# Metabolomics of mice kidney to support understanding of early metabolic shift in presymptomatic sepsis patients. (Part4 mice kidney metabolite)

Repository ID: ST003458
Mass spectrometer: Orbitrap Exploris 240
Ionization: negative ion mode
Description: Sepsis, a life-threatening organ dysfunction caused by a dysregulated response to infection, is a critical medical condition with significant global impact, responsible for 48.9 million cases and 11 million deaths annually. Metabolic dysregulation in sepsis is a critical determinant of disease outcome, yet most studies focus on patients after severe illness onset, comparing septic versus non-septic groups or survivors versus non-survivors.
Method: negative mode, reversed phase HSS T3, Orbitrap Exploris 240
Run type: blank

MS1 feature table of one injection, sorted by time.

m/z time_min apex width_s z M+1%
525.772 14.77 3.2e4 14 - -
206.966 14.77 2.9e4 11 - -
206.979 14.77 2.8e4 11 - -
263.866 14.78 5.2e4 20 - -
556.720 14.78 3.4e4 13 - -
654.720 14.78 3.3e4 7 - -
215.922 14.78 2.5e4 4 - -
793.690 14.79 2.8e4 9 - -
251.938 14.79 2.5e4 5 - -
99.962 14.79 2.5e4 5 - -
353.849 14.80 5.0e4 24 - -
186.853 14.80 3.5e4 20 - -
147.939 14.80 2.9e4 12 - -
482.811 14.80 2.4e4 6 - -
257.919 14.82 3.4e4 12 - -
324.908 14.82 3.2e4 4 - -
136.872 14.84 3.3e4 20 - -
579.815 14.84 3.2e4 8 - -
306.908 14.84 2.7e4 10 - -
128.871 14.84 2.6e4 11 - -
308.864 14.84 2.4e4 9 - -
557.814 14.85 3.2e4 6 - -
433.872 14.85 2.9e4 14 - -
224.908 14.85 2.6e4 5 - -
130.984 14.86 2.9e4 5 - -
141.936 14.86 2.9e4 13 - -
276.896 14.86 2.9e4 5 - -
155.897 14.86 2.7e4 5 - -
262.858 14.87 3.3e4 9 - -
233.890 14.88 3.8e4 16 - -
236.879 14.89 3.0e4 11 - -
336.879 14.89 2.5e4 5 - -
218.860 14.90 2.9e4 4 - -
147.942 14.91 3.4e4 6 - -
189.858 14.92 3.2e4 14 - -
679.705 14.92 2.5e4 11 - -
261.881 14.96 2.7e4 7 - -
